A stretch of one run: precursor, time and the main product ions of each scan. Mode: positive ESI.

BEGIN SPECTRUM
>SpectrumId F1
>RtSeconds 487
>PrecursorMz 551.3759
mass=506.501;height=100
mass=536.517;height=98
mass=536.476;height=83
mass=549.352;height=58
mass=189.160;height=55
mass=518.498;height=55
mass=211.103;height=54
mass=226.251;height=52
mass=548.381;height=52
mass=267.115;height=50
mass=549.113;height=46
mass=254.114;height=45
mass=532.552;height=45
mass=516.470;height=43
END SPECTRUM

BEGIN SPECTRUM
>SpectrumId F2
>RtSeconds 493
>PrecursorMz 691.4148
mass=413.265;height=100
mass=301.138;height=71
mass=552.534;height=60
mass=184.073;height=55
mass=414.267;height=18
mass=553.520;height=15
mass=302.149;height=12
mass=326.290;height=9
mass=534.520;height=8
mass=189.017;height=5
mass=553.451;height=5
mass=414.190;height=4
mass=689.520;height=4
mass=184.893;height=4
mass=554.538;height=4
mass=671.458;height=4
mass=689.437;height=4
mass=182.891;height=4
END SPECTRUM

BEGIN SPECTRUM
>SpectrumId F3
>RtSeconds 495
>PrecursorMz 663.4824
mass=663.486;height=100
mass=264.261;height=8
mass=252.881;height=6
mass=661.463;height=4
mass=660.478;height=4
mass=265.263;height=3
mass=342.836;height=3
mass=184.079;height=3
mass=172.029;height=3
mass=254.810;height=3
mass=167.131;height=3
mass=347.178;height=3
mass=252.833;height=3
mass=258.914;height=3
mass=635.457;height=3
mass=218.094;height=3
mass=283.172;height=3
mass=327.212;height=3
END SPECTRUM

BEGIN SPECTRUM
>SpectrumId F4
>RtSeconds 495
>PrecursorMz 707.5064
mass=707.507;height=100
mass=184.074;height=29
mass=184.897;height=5
mass=149.012;height=4
mass=705.478;height=4
mass=270.244;height=3
mass=301.139;height=3
mass=185.887;height=3
mass=243.926;height=3
mass=207.047;height=3
mass=153.094;height=3
mass=225.089;height=2
mass=208.113;height=2
mass=340.194;height=2
mass=176.997;height=2
mass=135.088;height=2
mass=433.023;height=2
mass=257.143;height=2
END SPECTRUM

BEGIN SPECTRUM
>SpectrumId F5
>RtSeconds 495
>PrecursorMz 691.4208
mass=413.263;height=100
mass=184.075;height=86
mass=552.529;height=51
mass=301.141;height=49
mass=553.541;height=18
mass=414.265;height=12
mass=226.950;height=11
mass=216.919;height=10
mass=326.305;height=10
mass=302.142;height=10
mass=552.454;height=9
mass=184.890;height=9
mass=553.468;height=7
mass=534.513;height=6
mass=308.290;height=6
mass=415.263;height=5
mass=228.960;height=5
mass=413.126;height=5
END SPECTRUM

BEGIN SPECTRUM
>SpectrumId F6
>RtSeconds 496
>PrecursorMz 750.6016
mass=413.264;height=100
mass=414.269;height=25
mass=301.140;height=11
mass=184.076;height=8
mass=415.273;height=5
mass=414.191;height=2
mass=189.015;height=2
mass=360.316;height=2
mass=302.139;height=2
mass=454.305;height=2
mass=413.119;height=2
mass=184.038;height=1
mass=431.282;height=1
END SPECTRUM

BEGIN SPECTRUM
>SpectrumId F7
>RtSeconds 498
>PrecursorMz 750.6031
mass=413.263;height=100
mass=414.269;height=27
mass=184.074;height=19
mass=301.132;height=6
mass=415.265;height=4
mass=413.161;height=3
mass=302.153;height=2
mass=189.012;height=2
mass=360.322;height=2
mass=302.134;height=2
mass=361.268;height=2
mass=431.283;height=2
mass=747.509;height=2
mass=454.291;height=2
mass=185.076;height=1
mass=302.097;height=1
mass=432.291;height=1
mass=589.401;height=1
END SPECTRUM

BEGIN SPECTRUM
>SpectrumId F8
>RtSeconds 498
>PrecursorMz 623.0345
mass=540.008;height=100
mass=623.030;height=76
mass=620.455;height=43
mass=477.985;height=35
mass=619.446;height=31
mass=558.015;height=30
mass=393.969;height=28
mass=413.974;height=21
mass=475.992;height=20
mass=331.954;height=20
mass=455.985;height=20
mass=621.462;height=14
mass=289.940;height=13
mass=541.008;height=13
mass=415.973;height=12
mass=351.956;height=9
mass=478.989;height=9
mass=457.979;height=9
END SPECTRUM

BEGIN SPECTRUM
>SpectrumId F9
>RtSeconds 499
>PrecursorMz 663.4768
mass=663.480;height=100
mass=264.271;height=11
mass=252.271;height=4
mass=252.875;height=3
mass=184.860;height=3
mass=282.270;height=3
mass=264.220;height=3
mass=111.052;height=2
mass=265.282;height=2
mass=331.176;height=2
mass=413.258;height=2
mass=200.952;height=2
mass=520.530;height=2
mass=197.094;height=2
mass=226.953;height=2
mass=502.499;height=2
mass=211.033;height=2
mass=215.079;height=2
END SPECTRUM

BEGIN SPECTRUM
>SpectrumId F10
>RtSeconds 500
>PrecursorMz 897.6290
mass=897.628;height=100
mass=184.079;height=6
mass=226.952;height=6
mass=503.360;height=5
mass=216.917;height=4
mass=135.004;height=4
mass=488.879;height=3
mass=413.236;height=3
mass=349.012;height=2
mass=693.449;height=2
mass=270.984;height=2
mass=368.881;height=2
mass=893.681;height=2
mass=895.562;height=2
mass=499.150;height=2
mass=157.037;height=2
mass=371.234;height=2
mass=504.359;height=2
END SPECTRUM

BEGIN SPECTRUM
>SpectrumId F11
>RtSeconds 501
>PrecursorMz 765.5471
mass=184.073;height=100
mass=765.548;height=94
mass=203.068;height=5
mass=185.077;height=5
mass=149.029;height=4
mass=427.278;height=3
mass=413.259;height=2
mass=186.071;height=2
mass=694.161;height=2
mass=371.179;height=2
mass=693.170;height=2
mass=360.319;height=1
mass=575.276;height=1
mass=158.967;height=1
mass=545.143;height=1
mass=425.332;height=1
mass=199.091;height=1
mass=426.343;height=1
END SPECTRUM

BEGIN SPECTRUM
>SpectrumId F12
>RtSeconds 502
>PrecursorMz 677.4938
mass=677.496;height=100
mass=184.074;height=31
mass=200.948;height=5
mass=185.072;height=2
mass=171.062;height=1
mass=675.506;height=1
mass=674.487;height=1
mass=313.274;height=1
mass=365.191;height=1
mass=155.069;height=1
mass=199.088;height=1
mass=675.473;height=1
mass=271.140;height=1
mass=674.569;height=1
mass=336.928;height=1
mass=338.343;height=1
mass=538.533;height=1
mass=172.956;height=1
END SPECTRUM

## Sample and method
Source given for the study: animalia
MS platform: maXis
Preparation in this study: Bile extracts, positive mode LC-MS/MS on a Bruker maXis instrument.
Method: positive mode LC-MS/MS, maXis
Material: bile
Project: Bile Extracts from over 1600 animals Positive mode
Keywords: Bile Acids, Animals, Bile Salts
